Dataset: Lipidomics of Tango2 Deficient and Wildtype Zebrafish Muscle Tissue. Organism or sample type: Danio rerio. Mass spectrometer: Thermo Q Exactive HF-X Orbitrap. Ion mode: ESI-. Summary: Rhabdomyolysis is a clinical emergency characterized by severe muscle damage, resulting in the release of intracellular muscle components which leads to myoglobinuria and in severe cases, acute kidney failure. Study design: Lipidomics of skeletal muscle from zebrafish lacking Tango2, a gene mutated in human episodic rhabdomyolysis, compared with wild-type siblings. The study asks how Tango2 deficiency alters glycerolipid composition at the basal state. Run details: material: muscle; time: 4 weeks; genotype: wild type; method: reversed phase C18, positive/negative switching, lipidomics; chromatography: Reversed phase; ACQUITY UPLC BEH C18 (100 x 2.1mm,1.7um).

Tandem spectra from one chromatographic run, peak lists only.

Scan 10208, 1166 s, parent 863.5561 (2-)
60.9465  100%, 65.3181  38%, 73.7962  35%, 73.8045  44%
87.3371  33%, 101.6493  41%, 110.0114  38%, 142.6414  34%
172.7795  36%, 213.0148  76%, 316.3100  41%, 712.2776  88%

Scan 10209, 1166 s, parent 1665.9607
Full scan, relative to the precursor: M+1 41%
167.9238  41%, 501.1313  54%, 712.3290  100%, 712.4728  74%
999.1168  50%, 1633.2035  54%

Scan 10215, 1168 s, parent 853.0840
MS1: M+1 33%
60.9382  14%, 213.0146  11%, 817.8320  5%, 853.0879  100%

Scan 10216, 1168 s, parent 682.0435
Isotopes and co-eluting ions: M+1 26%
59.9683  4%, 92.9949  4%, 143.0109  23%, 213.0143  39%
218.9792  15%, 229.0090  9%, 239.0102  4%, 425.0165  4%
453.0340  100%, 460.0549  4%, 650.0542  13%, 682.0440  47%

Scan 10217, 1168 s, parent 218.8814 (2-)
61.9872  56%, 127.8697  36%, 128.8698  38%, 129.8665  55%
160.8411  60%, 161.8565  24%, 170.9867  42%, 172.8832  30%
174.9900  100%, 175.0365  26%, 178.9932  24%, 184.8762  35%
190.9921  26%, 198.9822  43%, 199.0001  40%, 201.8351  100%
201.8791  47%, 202.8871  38%

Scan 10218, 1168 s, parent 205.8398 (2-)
125.8724  100%, 157.8625  29%, 160.8416  30%, 161.8494  29%
162.9826  6%, 205.8406  4%

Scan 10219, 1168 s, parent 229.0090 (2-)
60.5955  2%, 80.9159  25%, 92.9949  2%, 99.9248  3%
125.8726  7%, 133.4895  1%, 141.8862  1%, 157.8622  2%
161.0019  1%, 169.6636  1%, 181.8966  10%, 182.9546  3%
188.9966  2%, 202.8872  4%, 204.8840  4%, 209.0036  2%
218.7276  4%, 229.0098  100%

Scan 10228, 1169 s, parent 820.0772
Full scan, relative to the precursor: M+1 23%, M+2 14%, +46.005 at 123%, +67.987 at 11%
58.3767  9%, 60.9396  31%, 66.7650  9%, 87.8283  10%
111.4212  12%, 230.8718  10%, 820.0735  100%

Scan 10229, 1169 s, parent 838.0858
59.9907  33%, 60.9397  100%, 80.0292  34%, 96.8854  41%
301.7059  56%, 332.9081  33%, 348.8255  39%, 356.9193  42%
487.6554  38%, 701.7263  71%, 838.0859  74%

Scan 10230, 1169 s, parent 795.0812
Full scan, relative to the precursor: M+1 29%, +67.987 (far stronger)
60.9387  56%, 60.9417  56%, 72.9077  23%, 259.0714  25%
301.7076  75%, 702.4125  52%, 795.0721  100%

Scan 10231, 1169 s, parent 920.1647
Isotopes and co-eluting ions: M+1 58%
76.9248  48%, 214.1595  49%, 236.0499  59%, 316.7570  53%
404.7604  67%, 462.9075  61%, 702.4263  100%, 920.1663  97%

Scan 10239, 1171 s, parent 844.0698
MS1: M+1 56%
157.9454  11%, 215.9034  29%, 215.9288  100%, 399.2795  12%
455.4789  13%, 694.0224  15%

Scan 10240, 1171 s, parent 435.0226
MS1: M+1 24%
60.9371  1%, 60.9401  1%, 135.8179  1%, 174.9556  1%
215.8478  1%, 215.8754  1%, 215.9091  3%, 215.9393  1%
327.0052  2%, 347.0114  2%, 395.0109  1%, 415.0165  2%
435.0232  100%

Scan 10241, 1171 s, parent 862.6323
149.9569  64%, 172.0166  65%, 213.0145  100%, 435.0252  79%
711.0369  81%

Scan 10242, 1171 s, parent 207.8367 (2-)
125.8724  49%, 127.8695  100%, 157.8625  12%, 159.8596  23%
162.8386  40%, 163.8464  38%, 163.9859  4%, 207.8378  5%
218.0531  3%

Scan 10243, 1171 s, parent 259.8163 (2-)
218.0648  4%, 221.8424  100%, 223.8394  61%, 259.8170  3%

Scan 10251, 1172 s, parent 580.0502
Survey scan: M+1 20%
60.8902  1%, 115.8985  1%, 185.7994  1%, 215.0822  1%
215.1105  1%, 215.1412  6%, 215.1756  2%, 215.2026  1%
301.7015  2%, 367.0355  8%, 491.0445  2%, 543.2585  1%
559.0374  1%, 560.0410  2%, 569.5432  1%, 580.0500  100%

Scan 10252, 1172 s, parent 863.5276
138.0113  8%, 213.0140  14%, 215.7513  100%

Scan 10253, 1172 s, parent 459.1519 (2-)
57.7841  3%, 60.9387  5%, 60.9418  4%, 97.5761  4%
108.9444  3%, 160.8406  4%, 170.5331  3%, 194.7116  3%
245.0910  100%, 301.7084  7%, 302.6464  3%, 459.1535  29%

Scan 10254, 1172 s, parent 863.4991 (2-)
193.0077  9%, 213.0144  100%, 214.0175  7%, 219.0855  6%
327.0069  4%, 347.0122  14%, 367.0187  17%, 387.0249  11%
405.0171  4%, 407.0309  4%, 435.0224  36%, 436.0266  4%
475.0362  4%, 580.0498  10%, 629.0439  5%, 649.0424  4%
650.0524  5%, 682.0432  5%

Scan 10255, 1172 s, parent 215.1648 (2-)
125.8724  100%, 126.8802  7%, 157.8625  28%, 166.9926  3%
170.8704  4%, 182.8573  6%, 194.9873  5%

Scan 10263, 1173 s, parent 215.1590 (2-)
125.8724  100%, 126.8803  7%, 157.8625  31%, 166.9930  3%
170.8709  4%, 182.8598  12%, 194.9878  6%, 219.0759  4%

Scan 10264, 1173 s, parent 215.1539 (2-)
122.8934  4%, 125.8724  100%, 126.8804  8%, 157.8627  29%
170.8706  4%, 182.8593  9%, 194.9872  6%

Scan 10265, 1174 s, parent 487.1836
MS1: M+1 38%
60.9241  17%, 73.0397  70%, 90.9681  6%, 173.0584  13%
215.0563  26%, 215.0828  77%, 233.7802  6%, 259.1065  100%
487.1839  71%

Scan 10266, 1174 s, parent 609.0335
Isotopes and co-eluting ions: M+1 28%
60.9438  8%, 60.9471  11%, 184.1653  5%, 301.7094  21%
334.1906  5%, 414.3680  5%, 493.2900  6%, 609.0319  100%

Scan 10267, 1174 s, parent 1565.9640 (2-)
138.2942  28%, 385.1178  37%, 710.7484  100%, 934.8739  35%
1044.3994  37%, 1550.7417  34%

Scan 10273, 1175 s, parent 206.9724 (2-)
75.0023  6%, 118.9922  53%, 125.8725  22%, 127.8695  36%
157.8627  5%, 159.8596  10%, 162.8385  15%, 162.9824  100%
163.8464  15%, 174.8609  7%, 206.9719  29%, 217.0124  4%

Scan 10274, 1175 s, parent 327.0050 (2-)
51.6136  2%, 60.6542  3%, 104.6839  2%, 118.6367  2%
157.7367  2%, 203.9148  2%, 217.2756  13%, 286.9914  10%
307.0008  26%, 327.0051  100%

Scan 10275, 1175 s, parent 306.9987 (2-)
60.9392  8%, 67.3483  3%, 96.9586  4%, 100.6957  3%
134.2981  3%, 210.8508  3%, 214.9258  3%, 224.9141  2%
251.4343  3%, 266.1414  3%, 266.9836  6%, 272.9093  3%
278.9897  2%, 286.9929  26%, 306.9995  100%

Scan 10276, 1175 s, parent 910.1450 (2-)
77.2831  26%, 219.0704  100%, 444.2550  24%, 940.9458  25%

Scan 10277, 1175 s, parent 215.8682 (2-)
125.8725  100%, 126.8803  8%, 157.8626  33%, 170.8702  4%

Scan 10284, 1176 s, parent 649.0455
60.9419  3%, 105.9804  1%, 132.8863  1%, 213.0150  3%
215.0175  14%, 215.0437  4%, 217.8037  1%, 326.9370  1%
347.0124  2%, 367.0188  2%, 387.0243  3%, 435.0233  21%
436.0317  2%, 541.0235  1%, 580.0554  3%, 622.1961  1%
629.0364  4%, 649.0462  100%

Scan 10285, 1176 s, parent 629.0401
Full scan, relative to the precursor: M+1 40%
107.9727  2%, 163.0944  2%, 408.8645  2%, 481.0116  2%
605.0724  1%, 629.0394  100%

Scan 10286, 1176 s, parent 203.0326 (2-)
123.8774  4%, 159.0422  100%, 160.8921  5%, 166.8331  3%
203.0324  35%, 221.8417  5%

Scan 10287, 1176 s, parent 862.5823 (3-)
218.9699  47%, 218.9930  100%, 879.3998  27%, 1016.5906  30%

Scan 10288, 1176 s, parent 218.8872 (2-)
61.9871  51%, 127.8695  23%, 128.8699  22%, 129.8671  63%
142.8970  17%, 160.8416  71%, 161.8562  17%, 170.9866  23%
172.8824  30%, 174.9899  100%, 175.0367  33%, 184.8761  34%
190.9910  16%, 198.9818  49%, 199.0005  23%, 201.8349  84%
201.8797  32%, 202.8870  34%

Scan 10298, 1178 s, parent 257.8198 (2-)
219.8454  47%, 221.8424  100%

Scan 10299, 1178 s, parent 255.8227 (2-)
219.8454  100%

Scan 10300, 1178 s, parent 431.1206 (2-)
53.8744  6%, 53.9314  6%, 75.8992  6%, 80.2677  6%
80.2727  6%, 96.1795  7%, 98.7834  6%, 173.0578  45%
187.0983  7%, 199.0373  61%, 215.9416  66%, 216.2360  7%
231.0751  100%, 301.7007  9%, 390.9932  20%, 411.0043  24%
431.1216  20%

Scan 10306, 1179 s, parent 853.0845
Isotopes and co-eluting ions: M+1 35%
60.9378  25%, 64.9672  10%, 213.0150  14%, 326.3360  11%
372.1347  13%, 701.8594  14%, 848.5354  13%, 853.0882  100%

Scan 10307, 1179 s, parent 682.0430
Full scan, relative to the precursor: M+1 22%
66.8888  4%, 79.9055  4%, 143.0109  23%, 213.0146  33%
229.0100  5%, 247.7874  4%, 453.0338  100%, 650.0516  11%
682.0435  55%

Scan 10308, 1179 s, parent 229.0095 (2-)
60.6388  2%, 80.9159  25%, 99.9247  3%, 100.9248  2%
125.8725  7%, 138.9646  2%, 142.9918  2%, 157.8621  3%
181.8974  9%, 182.9541  4%, 184.9222  2%, 185.0575  2%
202.8876  3%, 204.8842  3%, 209.0049  2%, 217.5814  7%
229.0098  100%, 246.9315  2%

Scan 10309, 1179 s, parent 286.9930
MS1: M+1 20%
59.0239  4%, 236.9973  6%, 246.9984  3%, 266.9841  15%
286.9928  100%

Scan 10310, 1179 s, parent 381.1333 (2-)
60.2678  4%, 60.7125  9%, 98.2507  4%, 146.5770  4%
152.8500  4%, 154.0533  13%, 187.4420  4%, 208.0753  15%
216.3880  35%, 236.6155  4%, 240.0660  11%, 300.9928  4%
301.7078  5%, 320.9981  5%, 340.9865  11%, 364.0204  4%
381.1342  100%

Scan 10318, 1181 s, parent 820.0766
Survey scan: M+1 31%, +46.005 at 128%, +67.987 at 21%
60.9400  32%, 213.0416  18%, 489.0181  19%, 702.1826  22%
820.0746  100%

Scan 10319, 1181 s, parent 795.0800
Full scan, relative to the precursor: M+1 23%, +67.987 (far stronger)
60.5892  37%, 63.6258  28%, 77.6108  27%, 189.8597  23%
218.9763  100%, 795.0804  85%

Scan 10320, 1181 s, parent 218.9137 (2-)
60.9400  23%, 61.9871  39%, 127.8693  42%, 128.8695  32%
129.8665  63%, 132.9894  19%, 160.8413  47%, 166.8657  19%
170.9867  23%, 172.8822  25%, 174.9896  100%, 175.0370  37%
184.8757  29%, 198.9816  60%, 198.9993  27%, 201.8345  87%
201.8792  35%, 202.8874  34%

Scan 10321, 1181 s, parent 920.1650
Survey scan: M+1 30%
194.7785  78%, 626.6677  81%, 702.2843  100%, 854.3390  92%
888.7667  89%, 920.1597  89%

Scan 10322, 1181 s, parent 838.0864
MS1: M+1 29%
60.9326  37%, 60.9357  85%, 78.0867  33%, 178.0611  32%
181.1177  32%, 301.7033  100%, 352.3482  29%, 702.1909  51%

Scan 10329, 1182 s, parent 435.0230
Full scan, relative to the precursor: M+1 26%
60.9390  2%, 301.7057  2%, 327.0066  3%, 347.0127  3%
367.0208  1%, 395.0062  1%, 415.0210  2%, 435.0233  100%

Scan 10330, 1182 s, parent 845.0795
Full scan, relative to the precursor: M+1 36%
60.9352  70%, 60.9383  36%, 391.8291  30%, 495.5381  36%
701.9529  43%, 702.0760  58%, 845.0827  100%

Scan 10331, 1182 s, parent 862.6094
73.9309  18%, 213.0149  45%, 219.0660  100%, 255.3080  22%
424.5150  21%, 507.9851  21%, 516.3678  23%, 538.7777  24%

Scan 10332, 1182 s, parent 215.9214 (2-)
125.8725  100%, 126.8806  8%, 157.8626  30%, 170.8706  4%

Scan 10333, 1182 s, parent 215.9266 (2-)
125.8724  100%, 126.8807  8%, 157.8626  29%, 170.8704  4%
219.0560  4%

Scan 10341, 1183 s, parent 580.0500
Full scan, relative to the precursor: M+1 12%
69.9273  1%, 194.0927  1%, 215.2276  9%, 215.2536  2%
349.9465  1%, 367.0356  8%, 491.0444  2%, 559.0384  1%
560.0414  2%, 580.0501  100%

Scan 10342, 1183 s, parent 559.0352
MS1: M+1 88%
205.9949  1%, 251.2562  2%, 258.9429  2%, 278.8684  2%
455.4590  1%, 519.0187  2%, 559.0359  100%

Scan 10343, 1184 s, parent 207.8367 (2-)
125.8724  54%, 127.8695  100%, 157.8626  14%, 159.8596  25%
162.8386  45%, 163.8465  42%, 163.9858  5%, 207.8380  5%

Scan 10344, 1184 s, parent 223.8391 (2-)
60.5743  1%, 60.7785  2%, 61.9873  1%, 75.2535  1%
94.8708  1%, 97.9307  1%, 99.9247  2%, 148.5789  1%
164.8357  5%, 178.8338  9%, 186.8728  2%, 204.8840  2%
205.8288  3%, 215.7447  10%, 221.8425  2%, 223.8395  100%
244.4997  1%

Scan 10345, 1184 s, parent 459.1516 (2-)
54.5109  4%, 60.5200  4%, 60.7780  10%, 79.5678  4%
97.0818  3%, 109.9054  4%, 140.5339  3%, 146.2948  3%
160.8422  4%, 215.7256  13%, 215.7520  29%, 245.0909  100%
269.6649  4%, 335.8657  4%, 453.7608  4%, 459.1523  27%

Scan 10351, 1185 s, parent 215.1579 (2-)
125.8724  100%, 126.8803  7%, 157.8625  31%, 166.9922  3%
170.8704  3%, 182.8594  10%, 194.9872  5%, 219.0867  6%

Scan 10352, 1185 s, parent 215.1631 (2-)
122.8933  4%, 125.8724  100%, 126.8801  8%, 157.8625  35%
166.9926  3%, 170.8711  3%, 182.8597  8%, 194.9872  5%

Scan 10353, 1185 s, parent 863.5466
60.8044  27%, 82.7377  10%, 99.4062  10%, 197.8845  14%
213.0148  18%, 215.5574  37%, 215.5828  100%

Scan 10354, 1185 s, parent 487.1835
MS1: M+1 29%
50.9132  5%, 73.0397  64%, 86.9241  6%, 173.0588  12%
218.0648  35%, 241.7434  6%, 259.1071  100%, 270.8027  6%
487.1834  63%

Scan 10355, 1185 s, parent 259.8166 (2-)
218.0671  3%, 221.8426  100%, 223.8394  62%, 259.8167  3%

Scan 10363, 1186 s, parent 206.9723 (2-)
75.0023  6%, 118.9922  52%, 125.8724  20%, 127.8695  36%
157.8627  5%, 159.8596  10%, 162.8384  16%, 162.9824  100%
163.8464  16%, 164.8945  4%, 174.8605  6%, 206.9720  26%

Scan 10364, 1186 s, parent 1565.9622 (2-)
111.0710  18%, 216.9953  100%, 217.0209  40%, 365.4051  16%
599.8513  18%, 845.9440  19%, 1065.9004  16%

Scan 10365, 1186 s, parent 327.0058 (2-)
53.2822  2%, 58.6414  2%, 58.7355  2%, 60.6854  4%
67.9616  2%, 95.5266  2%, 196.0875  2%, 216.7579  16%
224.8534  2%, 247.0004  2%, 286.9925  13%, 301.7027  2%
307.0010  26%, 327.0053  100%

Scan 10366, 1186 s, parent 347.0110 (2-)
51.3548  2%, 53.3273  2%, 55.2936  3%, 56.3942  2%
60.5886  5%, 87.2939  3%, 94.3559  2%, 95.8566  3%
160.8409  3%, 186.6310  2%, 218.9856  9%, 245.5658  2%
286.9915  4%, 293.7950  3%, 301.6960  3%, 306.9981  9%
327.0060  26%, 347.0118  100%

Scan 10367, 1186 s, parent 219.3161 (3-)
129.8666  72%, 160.8416  77%, 161.8564  22%, 174.9895  47%
201.8348  100%, 201.8793  24%

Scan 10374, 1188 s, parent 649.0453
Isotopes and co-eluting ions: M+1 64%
60.9420  2%, 77.9529  1%, 125.0453  1%, 169.8922  1%
213.0131  1%, 215.0191  9%, 215.0453  3%, 258.0187  1%
287.1964  1%, 327.0029  1%, 347.0140  1%, 367.0168  2%
387.0233  1%, 435.0233  14%, 580.0521  2%, 629.0394  3%
630.5289  1%, 649.0458  100%

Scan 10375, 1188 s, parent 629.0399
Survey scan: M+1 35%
60.0213  1%, 61.9179  1%, 146.1035  1%, 301.7025  2%
609.0408  2%, 629.0398  100%

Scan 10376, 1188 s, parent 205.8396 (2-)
125.8724  100%, 157.8626  26%, 160.8416  29%, 161.8495  26%
162.9828  4%, 205.8400  4%

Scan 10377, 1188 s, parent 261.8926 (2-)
60.5980  4%, 99.9250  4%, 153.8682  4%, 160.8415  20%
184.8765  6%, 202.8873  8%, 210.8924  10%, 218.6639  16%
219.8456  100%, 220.8529  6%, 223.8396  63%, 224.9082  9%
225.8364  9%, 228.9039  22%, 242.9183  20%, 246.8689  41%
261.8927  60%, 279.8567  18%

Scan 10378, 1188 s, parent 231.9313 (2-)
84.9379  19%, 99.9248  75%, 100.9324  33%, 115.9200  60%
116.9280  37%, 127.8695  100%, 129.9358  24%, 142.9438  28%
143.9512  33%, 144.9229  26%, 159.8594  32%, 175.9415  78%
181.8972  66%, 185.9501  16%, 186.9344  40%, 187.9422  47%
204.8844  19%, 218.6545  36%
